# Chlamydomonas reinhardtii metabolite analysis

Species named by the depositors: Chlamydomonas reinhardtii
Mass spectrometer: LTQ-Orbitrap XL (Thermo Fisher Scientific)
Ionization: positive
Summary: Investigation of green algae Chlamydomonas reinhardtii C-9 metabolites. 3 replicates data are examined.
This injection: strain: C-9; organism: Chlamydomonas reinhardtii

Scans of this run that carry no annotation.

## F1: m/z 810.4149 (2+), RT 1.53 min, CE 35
strong (>30%): 736.382 679.840 736.882 680.341 1164.591 665.842 737.384 1165.595
medium (5-30%): 1221.613 666.344 680.842 722.384 1065.523 1222.617 722.886 787.905 1066.526 788.406

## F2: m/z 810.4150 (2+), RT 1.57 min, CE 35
strong (>30%): 736.382 679.840 736.882 680.341 1164.591
medium (5-30%): 737.385 665.842 1165.595 680.842 666.343 722.384 787.905 1221.613 1065.522 722.885 788.406 1222.618 1066.526

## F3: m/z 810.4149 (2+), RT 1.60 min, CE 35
strong (>30%): 736.382 679.840 736.882 680.341 1164.591
medium (5-30%): 737.384 665.842 1165.595 680.842 666.343 722.384 787.905 1221.612 1065.523 722.886 788.405 1222.617 1066.525

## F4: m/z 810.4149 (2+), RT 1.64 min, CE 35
strong (>30%): 679.840 736.382 680.341 736.882 1164.591 665.842 1221.613 1165.595 666.344 737.384 680.842
medium (5-30%): 1222.617 1065.523 722.384 722.886 1066.525 1166.599 666.845

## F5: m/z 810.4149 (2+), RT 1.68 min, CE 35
strong (>30%): 736.382 679.839 736.882 680.341 1164.590
medium (5-30%): 737.384 665.842 1165.595 666.343 680.842 1221.612 722.384 1065.521 787.904 722.886 1222.617 788.406 1066.525

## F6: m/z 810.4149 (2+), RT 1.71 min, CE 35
strong (>30%): 736.382 679.840 736.882 680.341 1164.591
medium (5-30%): 737.384 665.842 1165.595 680.842 666.343 1221.613 722.384 722.886 1065.523 787.904 1222.616 788.406 1066.525

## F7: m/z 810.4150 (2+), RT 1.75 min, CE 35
strong (>30%): 736.382 679.840 736.882 680.341 1164.591
medium (5-30%): 737.384 665.842 1165.595 666.343 722.384 680.842 787.905 1221.612 1065.523 722.885 788.405 1222.616 1066.524

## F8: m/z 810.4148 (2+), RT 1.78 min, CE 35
strong (>30%): 736.382 679.840 736.882 680.341 1164.591
medium (5-30%): 737.384 665.842 1165.595 680.842 666.343 1221.613 722.384 1065.523 722.886 1222.617 787.904 788.406 1066.525

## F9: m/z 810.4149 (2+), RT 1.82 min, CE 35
strong (>30%): 736.382 736.882 679.840 680.341 1164.590
medium (5-30%): 737.385 665.841 1165.595 666.344 680.842 722.384 787.906 722.886 1221.613 788.406 1065.523 1222.617 1066.524

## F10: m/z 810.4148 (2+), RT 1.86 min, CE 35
strong (>30%): 736.382 679.840 736.882 680.341 1164.591
medium (5-30%): 737.384 665.842 1165.595 680.842 722.384 666.343 787.904 1221.613 1065.523 722.885 788.406 1222.617 1066.525

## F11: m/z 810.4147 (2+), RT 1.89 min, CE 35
strong (>30%): 736.382 679.840 736.882 680.341 1164.591
medium (5-30%): 737.384 665.842 1165.595 680.842 666.344 1221.613 722.384 1065.523 787.904 722.886 1222.617 788.406 1066.525

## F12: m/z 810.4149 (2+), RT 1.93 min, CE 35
strong (>30%): 679.840 736.382 736.882 680.341 1164.591 665.842 737.384 1165.595 1221.612 680.842 666.344
medium (5-30%): 722.384 1065.523 1222.617 722.886 1066.526 1166.598 994.486

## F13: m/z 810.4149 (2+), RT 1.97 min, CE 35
strong (>30%): 679.840 680.341 736.382 1164.590 736.882 665.842 1221.613 1165.595 666.343 680.842 1222.617 737.384
medium (5-30%): 1065.523 722.385 722.886 1066.526 1166.599 666.845

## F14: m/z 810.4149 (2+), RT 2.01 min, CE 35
strong (>30%): 736.382 679.840 736.882 680.341 1164.591
medium (5-30%): 665.842 737.384 1165.595 666.343 680.842 722.384 1221.613 1065.523 787.904 722.886 1222.618 788.406 1066.525

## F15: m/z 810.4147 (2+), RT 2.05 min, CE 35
strong (>30%): 736.382 736.882 679.839 680.341 1164.591
medium (5-30%): 737.384 665.842 1165.595 680.842 722.384 787.904 666.343 1065.522 1221.612 722.885 788.406 1222.617 1066.524

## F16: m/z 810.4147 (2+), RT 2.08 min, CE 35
strong (>30%): 736.382 679.840 736.882 680.341 1164.591
medium (5-30%): 665.842 737.384 1165.595 680.842 666.343 722.384 1221.613 787.905 722.886 1065.523 1222.618 788.406 1066.526

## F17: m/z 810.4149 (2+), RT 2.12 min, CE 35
strong (>30%): 736.382 679.839 736.882 680.341 1164.590 665.842 737.384 1165.595 1221.612
medium (5-30%): 666.343 680.841 722.384 1065.522 1222.617 722.886 787.904 1066.525 1166.598

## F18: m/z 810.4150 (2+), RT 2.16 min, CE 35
strong (>30%): 679.840 680.341 736.382 736.882 1164.591 665.842 1221.613 1165.595 666.344 680.842 737.384
medium (5-30%): 1222.617 1065.523 722.385 722.886 1066.526 1166.599 666.845

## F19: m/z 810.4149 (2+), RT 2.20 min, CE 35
strong (>30%): 736.382 679.840 736.882 680.341 1164.591 737.384 665.842
medium (5-30%): 1165.595 680.842 1221.613 666.343 722.384 1065.523 1222.617 722.886 787.905 788.406 1066.525

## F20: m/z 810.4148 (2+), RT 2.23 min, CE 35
strong (>30%): 736.382 679.840 736.882 680.341 1164.591 737.384 665.842 1165.595
medium (5-30%): 1221.613 666.343 680.842 722.384 1065.523 1222.617 722.886 787.905 1066.525 1166.598

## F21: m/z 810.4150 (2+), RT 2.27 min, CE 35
strong (>30%): 736.382 679.840 736.882 680.341 1164.591
medium (5-30%): 737.384 665.842 1165.595 666.343 680.842 722.384 1221.613 787.904 1065.523 722.886 1222.616 788.406 1066.525

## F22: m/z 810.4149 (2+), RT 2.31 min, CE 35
strong (>30%): 736.382 679.840 736.882 680.341 1164.591
medium (5-30%): 737.384 665.842 1165.595 666.343 680.842 722.384 1221.613 787.904 1065.522 722.886 1222.618 788.406 1066.526

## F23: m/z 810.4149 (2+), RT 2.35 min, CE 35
strong (>30%): 736.382 736.882 679.840 680.341 1164.591
medium (5-30%): 737.384 665.842 1165.595 680.842 666.343 722.384 1221.613 787.905 1065.523 722.886 1222.618 788.405 1066.525

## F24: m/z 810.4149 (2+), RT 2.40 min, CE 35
strong (>30%): 736.382 679.840 736.882 680.341 1164.591
medium (5-30%): 665.842 737.384 1165.595 666.343 680.842 722.384 1221.613 1065.523 722.886 787.905 1222.618 788.406 1066.525

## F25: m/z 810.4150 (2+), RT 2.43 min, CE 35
strong (>30%): 736.382 679.840 736.882 680.341 1164.591
medium (5-30%): 737.384 1165.595 665.842 680.842 666.343 722.384 787.904 1221.613 1065.522 722.886 1222.617 788.406 1066.525

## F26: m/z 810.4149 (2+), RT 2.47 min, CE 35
strong (>30%): 736.382 679.840 736.882 680.341 1164.591
medium (5-30%): 665.842 737.384 1165.595 680.842 666.343 722.384 1221.612 787.904 1065.523 722.886 1222.617 788.406 1066.525

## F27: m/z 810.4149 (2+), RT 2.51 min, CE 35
strong (>30%): 736.382 679.840 736.882 680.341 1164.591
medium (5-30%): 737.385 665.842 1165.595 680.842 722.384 666.343 787.904 1221.613 722.886 1065.522 788.406 1222.617 1066.525

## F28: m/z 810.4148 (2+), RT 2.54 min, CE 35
strong (>30%): 679.840 736.382 680.341 736.882 1164.591 665.842 1165.595 737.384 1221.613 666.343 680.842
medium (5-30%): 1065.523 722.384 1222.617 722.886 1066.525 666.846 1166.598

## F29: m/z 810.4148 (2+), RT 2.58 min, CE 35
strong (>30%): 736.382 736.882 679.840 680.341 1164.591
medium (5-30%): 737.384 665.842 1165.595 680.842 666.343 722.384 787.905 1221.612 722.886 1065.523 1222.618 788.406 1066.525

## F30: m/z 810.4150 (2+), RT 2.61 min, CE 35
strong (>30%): 736.382 736.882 679.840 680.341
medium (5-30%): 1164.591 737.385 665.842 1165.595 680.842 787.904 666.343 722.384 1221.611 722.886 1065.522 788.406 1222.616 1066.526
